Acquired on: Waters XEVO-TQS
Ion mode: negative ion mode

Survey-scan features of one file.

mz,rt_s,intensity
282.947,506,1.3e8
282.755,506,1.2e8
283.651,506,1.2e8
283.715,506,8.6e7
283.779,506,7.0e7
284.163,506,6.4e7
284.419,506,5.9e7
351.138,506,4.3e7
351.330,506,4.2e7
351.074,506,4.0e7
351.202,506,4.0e7
155.647,506,3.7e7
351.458,506,3.7e7
156.095,506,3.6e7
155.903,506,3.6e7
155.454,506,3.0e7
368.426,506,1.9e7
224.805,506,1.8e7
224.741,506,1.8e7
156.223,506,1.8e7
224.677,506,1.7e7
224.869,506,1.5e7
136.819,506,1.5e7
224.933,506,1.5e7
257.846,506,1.5e7
253.748,506,1.5e7
224.997,506,1.4e7
253.556,506,1.4e7
257.782,506,1.4e7
226.726,506,1.4e7
257.462,506,1.4e7
226.598,506,1.3e7
253.876,506,1.3e7
224.549,506,1.3e7
226.854,506,1.3e7
253.812,506,1.3e7
253.684,506,1.2e7
278.721,506,1.2e7
234.410,506,1.2e7
340.958,506,1.2e7
225.061,506,1.2e7
278.529,506,1.2e7
137.139,506,1.2e7
226.534,506,1.2e7
226.918,506,1.1e7
253.940,506,1.1e7
278.593,506,1.1e7
225.125,506,1.1e7
226.470,506,1.1e7
278.657,506,1.1e7
347.745,506,1.1e7
226.406,506,1.1e7
347.681,506,1.1e7
341.150,506,1.1e7
224.421,506,1.1e7
226.982,506,1.0e7
253.428,506,1.0e7
226.790,506,1.0e7
278.785,506,1.0e7
459.279,508,1.3e8
459.407,508,1.3e8
459.343,508,1.3e8
459.087,508,1.3e8
459.471,508,1.3e8
459.151,508,1.3e8
459.215,508,1.3e8
459.023,508,1.3e8
458.959,508,1.3e8
459.535,508,1.2e8
459.599,508,1.1e8
458.895,508,9.5e7
459.663,508,7.8e7
458.830,508,6.7e7
460.303,508,5.8e7
460.239,508,5.7e7
460.431,508,5.6e7
460.111,508,5.6e7
459.727,508,5.5e7
460.175,508,5.5e7
460.367,508,5.5e7
460.047,508,5.1e7
459.919,508,5.1e7
459.791,508,5.0e7
459.855,508,4.9e7
460.559,508,4.7e7
460.495,508,4.7e7
459.983,508,4.7e7
155.583,508,3.8e7
460.623,508,3.7e7
155.967,508,3.5e7
157.824,508,3.4e7
460.687,508,2.9e7
257.718,508,1.3e7
461.327,508,1.3e7
461.199,508,1.2e7
461.391,508,1.2e7
257.910,508,1.2e7
257.654,508,1.2e7
257.590,508,1.1e7
461.520,508,1.1e7
461.071,508,1.0e7
461.455,508,1.0e7
458.766,510,3.7e7
155.839,510,3.7e7
155.711,510,3.5e7
157.696,510,3.1e7
157.888,510,3.1e7
157.568,510,3.0e7
158.016,510,2.9e7
158.080,510,2.7e7
410.299,510,1.3e7
227.046,510,1.0e7
157.632,512,3.6e7
155.518,512,3.4e7
156.031,512,3.4e7
157.952,512,3.3e7
157.440,512,2.5e7
156.159,512,2.3e7
157.376,512,2.2e7
158.144,512,2.1e7
410.171,512,1.6e7
159.937,512,1.2e7
224.485,512,1.2e7
159.873,512,1.1e7
159.809,512,1.0e7
157.312,514,1.6e7
159.617,516,1.1e7
159.553,516,1.1e7
257.526,516,1.1e7
409.723,516,1.0e7
160.065,516,1.0e7
226.662,518,1.3e7
325.207,520,1.3e8
326.615,520,1.8e7
396.022,520,1.2e7
247.345,520,1.0e7
396.406,520,1.0e7
325.271,522,1.3e8
155.326,522,1.9e7
169.415,522,1.2e7
327.320,524,1.5e7
326.807,524,1.3e7
168.710,526,4.2e7
326.167,526,4.2e7
326.295,526,4.0e7
326.359,526,3.9e7
326.936,526,1.4e7
324.951,528,1.3e8
325.143,528,1.3e8
311.440,528,1.2e8
296.841,528,4.6e7
340.510,528,1.9e7
395.829,528,1.2e7
311.184,530,1.3e8
325.207,530,1.3e8
325.271,530,1.3e8
325.527,530,1.1e8
325.591,530,6.6e7
169.030,530,4.5e7
326.039,530,4.0e7
168.582,530,3.8e7
296.649,530,2.9e7
311.761,530,2.9e7
340.061,530,2.1e7
339.805,530,1.9e7
410.043,530,1.5e7
158.208,530,1.3e7
327.384,530,1.3e7
312.785,530,1.1e7
312.721,530,1.1e7
313.489,530,1.0e7
312.849,530,1.0e7
311.120,532,1.3e8
311.248,532,1.3e8
311.312,532,1.3e8
311.376,532,1.3e8
338.781,532,6.1e7
61.827,532,5.6e7
61.955,532,5.5e7
297.354,532,4.8e7
61.635,532,4.7e7
169.158,532,3.7e7
325.719,532,3.6e7
312.081,532,3.2e7
339.677,532,2.5e7
340.254,532,2.1e7
409.915,532,1.6e7
410.107,532,1.5e7
409.851,532,1.4e7
410.235,532,1.4e7
247.473,532,1.4e7
409.787,532,1.3e7
312.657,532,1.2e7
297.994,532,1.2e7
340.638,532,1.2e7
396.278,532,1.1e7
396.342,532,1.1e7
298.314,532,1.1e7
126.893,532,1.0e7
325.335,534,1.3e8
310.992,534,1.3e8
339.165,534,1.0e8
339.101,534,1.0e8
310.736,534,9.9e7
339.229,534,9.7e7
339.357,534,9.0e7
338.973,534,9.0e7
310.672,534,8.4e7
338.909,534,8.3e7
310.608,534,6.0e7
296.906,534,4.9e7
168.838,534,4.5e7
311.632,534,4.3e7
297.418,534,4.2e7
325.975,534,3.9e7
339.613,534,3.7e7
297.482,534,3.3e7
62.275,534,2.9e7
169.287,534,2.7e7
168.454,534,2.6e7
340.318,534,2.3e7
339.741,534,2.1e7
339.933,534,2.0e7
297.610,534,1.5e7
247.409,534,1.4e7
396.150,534,1.4e7
396.214,534,1.3e7
395.893,534,1.3e7
298.122,534,1.2e7
410.427,534,1.1e7
341.214,534,1.0e7
297.802,534,1.0e7
325.079,536,1.3e8
310.928,536,1.3e8
325.463,536,1.3e8
310.864,536,1.3e8
310.800,536,1.2e8
339.421,536,8.1e7
339.485,536,7.8e7
339.549,536,5.8e7
62.147,536,5.3e7
297.034,536,5.1e7
168.774,536,4.4e7
168.646,536,3.9e7
325.911,536,3.7e7
168.518,536,3.5e7
312.209,536,3.4e7
326.487,536,2.9e7
326.551,536,2.4e7
297.546,536,2.3e7
340.126,536,2.3e7
340.382,536,2.1e7
340.446,536,2.0e7
327.256,536,1.7e7
327.000,536,1.6e7
327.128,536,1.6e7
326.679,536,1.4e7
310.544,536,1.3e7
326.871,536,1.3e7
312.593,536,1.3e7
396.086,536,1.3e7
313.105,536,1.2e7
326.743,536,1.2e7
298.250,536,1.2e7
298.058,536,1.2e7
297.738,536,1.1e7
298.378,536,1.1e7
311.056,538,1.3e8
311.504,538,9.4e7
324.695,538,9.0e7
62.019,538,5.6e7
296.970,538,5.2e7
61.699,538,5.1e7
338.717,538,5.1e7
168.902,538,4.7e7
296.777,538,4.4e7
325.655,538,4.4e7
168.966,538,4.2e7
169.094,538,4.1e7
312.273,538,3.4e7
312.017,538,3.1e7
311.953,538,2.9e7
311.825,538,2.7e7
247.665,538,1.8e7
247.537,538,1.8e7
327.064,538,1.6e7
410.363,538,1.4e7
313.169,538,1.4e7
395.958,538,1.3e7
327.448,538,1.3e7
313.041,538,1.3e7
327.512,538,1.2e7
297.930,538,1.2e7
313.233,538,1.2e7
395.765,538,1.1e7
298.442,538,1.0e7
126.765,538,1.0e7
325.015,540,1.3e8
325.271,540,1.3e8
325.399,540,1.3e8
324.887,540,1.3e8
324.823,540,1.3e8
324.759,540,1.2e8
338.845,540,7.4e7
311.568,540,6.8e7
297.226,540,5.9e7
297.290,540,5.8e7
297.162,540,5.7e7
297.098,540,5.5e7
61.891,540,5.4e7
61.763,540,5.4e7
62.211,540,4.2e7
326.231,540,4.2e7
326.423,540,3.9e7
61.571,540,3.8e7
325.783,540,3.6e7
312.145,540,3.4e7
338.653,540,3.4e7
325.847,540,3.3e7
312.401,540,2.8e7
312.465,540,2.3e7
324.566,540,2.0e7
339.869,540,2.0e7
247.729,540,1.8e7
247.921,540,1.7e7
247.985,540,1.6e7
409.979,540,1.6e7
313.297,540,1.4e7
312.977,540,1.3e7
313.361,540,1.3e7
297.674,540,1.2e7
249.522,540,1.1e7
249.842,540,1.0e7
339.293,542,9.1e7
339.037,542,8.9e7
324.630,542,5.9e7
62.083,542,5.4e7
326.103,542,4.5e7
169.222,542,3.6e7
61.507,542,3.0e7
340.189,542,2.4e7
61.443,542,2.2e7
312.529,542,1.9e7
247.601,542,1.9e7
247.857,542,1.7e7
327.192,542,1.5e7
340.574,542,1.3e7
248.113,542,1.2e7
224.613,542,1.2e7
168.390,542,1.2e7
312.913,542,1.2e7
298.186,542,1.1e7
297.866,542,1.0e7
341.086,542,1.0e7
296.713,544,3.9e7
311.697,544,3.2e7
312.337,544,3.1e7
311.889,544,2.8e7
339.997,544,2.1e7
247.793,544,2.1e7
169.351,544,1.8e7
248.049,544,1.6e7
338.589,544,1.3e7
126.829,544,1.0e7
699.487,547,1.8e7
699.423,547,1.8e7
699.167,547,1.8e7
699.359,547,1.7e7
699.231,547,1.7e7
699.551,547,1.6e7
699.615,547,1.6e7
699.039,547,1.4e7
700.127,547,1.1e7
699.743,547,1.1e7
699.999,547,1.1e7
700.191,547,1.1e7
700.448,547,1.0e7
135.987,547,1.0e7
699.295,549,1.8e7
699.103,549,1.3e7
699.679,549,1.2e7
700.255,549,1.1e7
164.676,553,2.7e7
164.804,553,2.3e7
165.060,553,2.3e7
165.124,553,2.2e7
164.868,553,2.2e7
164.932,553,2.2e7
164.996,553,2.1e7
164.740,553,2.1e7
164.548,553,2.0e7
164.612,553,1.9e7
164.484,553,1.8e7
166.789,553,1.8e7
166.853,553,1.7e7
165.188,553,1.6e7
166.725,553,1.6e7
167.109,553,1.5e7
166.917,553,1.5e7
166.661,553,1.5e7
